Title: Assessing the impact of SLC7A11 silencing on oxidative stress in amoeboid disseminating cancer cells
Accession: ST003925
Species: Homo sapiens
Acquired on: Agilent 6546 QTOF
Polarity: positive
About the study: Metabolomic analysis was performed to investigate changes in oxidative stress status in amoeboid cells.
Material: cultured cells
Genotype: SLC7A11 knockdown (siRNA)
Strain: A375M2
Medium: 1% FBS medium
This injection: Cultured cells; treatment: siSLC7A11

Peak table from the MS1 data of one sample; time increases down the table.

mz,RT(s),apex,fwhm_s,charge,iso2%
807.040,502,7.4e3,10,-,-
829.022,502,6.6e3,5,-,-
866.967,502,5.9e3,7,-,-
440.111,502,5.5e3,8,-,-
499.081,502,5.0e3,8,-,-
675.043,502,4.7e3,8,-,-
931.112,502,4.6e3,8,-,-
200.937,504,5.7e3,20,-,-
102.942,505,7.0e3,18,-,-
374.903,506,1.4e4,20,1,-
102.091,506,1.3e4,8,-,-
298.095,506,1.3e4,6,-,-
585.371,506,9.8e3,6,1,-
282.892,506,7.8e3,18,-,-
123.116,506,6.6e3,7,-,-
302.194,506,6.5e3,5,-,-
236.909,506,5.7e3,15,-,-
212.879,506,5.2e3,21,-,-
397.303,506,5.0e3,5,-,-
180.929,507,2.1e4,19,-,-
239.966,507,8.6e3,20,-,-
588.819,507,8.2e3,7,-,-
321.150,507,7.1e3,10,-,-
298.869,508,1.5e4,18,-,-
566.843,508,1.1e4,19,-,-
396.885,508,7.3e3,19,3,-
200.899,508,5.4e3,18,-,-
642.737,508,5.0e3,17,-,-
198.939,509,2.0e4,20,1,-
196.916,509,1.4e4,24,-,-
246.933,509,1.1e4,24,-,-
158.968,509,8.1e3,22,-,-
234.158,509,4.6e3,10,-,-
827.917,510,1.7e4,7,3,-
709.787,510,1.7e4,6,-,-
710.218,510,1.6e4,6,-,-
828.580,510,1.2e4,7,-,-
710.360,510,1.1e4,6,-,-
993.499,510,8.3e3,6,-,-
109.942,510,7.9e3,19,-,-
604.789,510,6.9e3,21,-,-
374.915,510,6.6e3,21,-,-
993.300,510,5.9e3,9,1,-
857.407,510,5.5e3,5,3,-
398.873,510,5.4e3,40,-,-
994.101,510,4.5e3,6,-,-
100.963,510,4.5e3,17,-,-
710.075,511,2.1e4,6,-,-
218.939,511,1.2e4,25,-,-
362.757,511,1.2e4,6,2,-
993.899,511,9.7e3,5,-,-
827.751,511,9.1e3,5,1,-
993.702,511,8.9e3,6,-,-
710.503,511,8.0e3,6,-,-
857.420,511,7.0e3,5,3,-
118.946,511,6.5e3,17,-,-
306.189,511,6.2e3,8,-,-
278.905,511,6.1e3,18,-,-
857.736,511,5.0e3,6,-,-
275.108,512,1.6e4,9,1,-
372.869,512,1.1e4,20,-,-
136.930,512,8.7e3,18,-,-
993.690,512,6.7e3,6,-,-
780.753,512,5.5e3,17,-,-
709.652,512,5.2e3,13,1,-
326.867,512,5.1e3,46,-,-
320.850,512,4.8e3,20,-,-
197.923,512,4.7e3,10,-,-
218.910,513,6.0e3,21,-,-
249.156,514,1.8e4,6,1,-
140.949,514,1.2e4,20,-,-
117.930,514,1.2e4,20,-,-
144.101,514,1.0e4,10,-,-
258.881,514,9.9e3,22,-,-
126.936,514,9.7e3,18,-,-
376.892,514,9.4e3,21,-,-
227.174,514,7.5e3,4,-,-
302.890,514,6.8e3,22,-,-
176.979,514,6.3e3,13,-,-
626.777,514,4.5e3,28,-,-
214.927,515,1.7e4,22,-,-
224.885,515,5.8e3,17,-,-
155.080,516,5.6e3,4,-,-
848.924,517,5.1e3,3,-,-
705.792,518,2.0e4,5,-,-
988.707,518,1.9e4,7,-,-
618.196,518,1.8e4,5,-,-
852.919,518,1.5e4,5,3,-
824.422,518,1.1e4,6,-,-
852.751,518,1.1e4,5,3,-
1023.305,518,1.0e4,6,-,-
617.693,518,9.9e3,3,-,-
992.710,518,9.4e3,3,-,-
829.919,518,9.3e3,7,-,-
992.502,518,7.9e3,6,-,-
1023.701,518,7.5e3,6,-,-
1031.094,518,7.4e3,5,-,-
829.746,518,7.3e3,5,3,-
711.645,518,7.1e3,4,-,-
859.071,518,6.8e3,4,2,-
992.903,518,6.7e3,6,-,-
1027.896,518,5.9e3,5,-,-
585.371,518,5.7e3,4,-,-
995.889,518,5.5e3,6,-,-
731.217,518,5.4e3,5,-,-
992.304,518,4.9e3,5,-,-
993.101,518,4.9e3,6,-,-
706.652,519,1.8e4,5,-,-
618.072,519,1.8e4,5,-,-
617.822,519,1.7e4,5,2,-
617.947,519,1.5e4,5,2,-
987.706,519,1.2e4,6,-,-
829.912,519,9.3e3,6,-,-
859.246,519,9.1e3,5,3,-
1023.500,519,8.3e3,6,-,-
852.739,519,8.1e3,7,-,-
995.694,519,7.6e3,4,-,-
1235.129,519,7.6e3,5,-,-
1030.888,519,7.5e3,5,-,-
995.900,519,7.4e3,6,-,-
1234.885,519,7.2e3,5,2,-
1031.290,519,6.0e3,5,-,-
1234.631,519,5.9e3,5,2,-
830.583,519,5.2e3,5,-,-
1023.904,519,5.2e3,7,-,-
849.091,519,4.9e3,6,-,-
1023.295,520,8.5e3,5,-,-
853.415,520,6.6e3,6,-,-
987.926,520,6.0e3,9,-,-
1031.080,520,4.8e3,6,-,-
995.493,520,4.8e3,5,-,-
252.864,521,1.3e4,24,-,-
455.942,521,7.5e3,13,-,-
1023.096,521,6.7e3,6,-,-
205.472,522,6.5e3,8,-,-
613.015,523,1.3e4,11,-,-
461.959,523,1.3e4,11,-,-
150.039,523,1.2e4,11,-,-
607.881,523,8.2e3,12,-,-
220.944,523,7.5e3,6,-,-
138.022,523,7.3e3,12,-,-
264.897,523,7.1e3,24,-,-
764.953,523,6.4e3,11,1,-
276.020,524,2.1e4,9,2,-
551.045,524,1.3e4,9,1,-
124.060,524,1.1e4,10,-,-
169.065,524,1.0e4,9,2,-
310.019,524,8.4e3,10,-,-
389.077,524,7.8e3,9,-,-
409.943,524,7.3e3,11,-,-
125.994,524,7.2e3,9,-,-
136.006,524,6.5e3,10,-,-
375.983,524,6.4e3,11,-,-
277.020,524,5.4e3,9,-,-
174.877,524,5.2e3,51,-,-
390.963,524,5.2e3,11,-,-
783.841,524,5.1e3,12,-,-
268.912,524,5.1e3,12,-,-
127.023,524,5.0e3,10,-,-
110.014,524,4.6e3,10,-,-
200.020,524,4.6e3,8,-,-
805.824,524,4.5e3,11,-,-
152.055,525,1.9e4,11,-,-
396.895,525,1.6e4,13,-,-
418.877,525,1.4e4,14,-,-
122.044,525,1.3e4,11,-,-
120.011,525,1.2e4,9,-,-
152.037,525,1.2e4,10,-,-
127.065,525,1.2e4,13,-,-
100.027,525,1.0e4,11,-,-
258.004,525,9.2e3,10,-,-
515.075,525,8.2e3,9,1,-
378.007,525,7.6e3,7,-,-
122.027,525,7.4e3,10,-,-
177.063,525,7.0e3,8,-,-
141.039,525,6.6e3,8,-,-
761.862,525,5.7e3,12,-,-
111.010,525,5.6e3,10,-,-
569.933,526,2.2e4,11,1,14
140.070,526,2.2e4,11,1,-
196.036,526,2.1e4,9,1,14
166.016,526,1.5e4,11,-,-
383.128,526,1.5e4,11,-,-
591.914,526,1.5e4,12,-,-
212.075,526,1.0e4,9,-,-
613.898,526,8.3e3,13,-,-
353.100,526,6.5e3,9,-,-
844.930,526,6.2e3,11,-,-
654.766,526,6.2e3,19,-,-
771.098,526,6.0e3,8,-,-
571.912,526,5.6e3,11,-,-
462.968,526,4.9e3,10,-,-
742.972,527,1.9e4,10,1,-
529.063,527,1.8e4,9,1,-
164.001,527,1.8e4,10,-,-
337.135,527,1.5e4,11,1,-
164.088,527,1.5e4,12,-,-
358.003,527,1.4e4,12,-,-
585.899,527,1.4e4,12,-,-
338.002,527,1.1e4,11,-,-
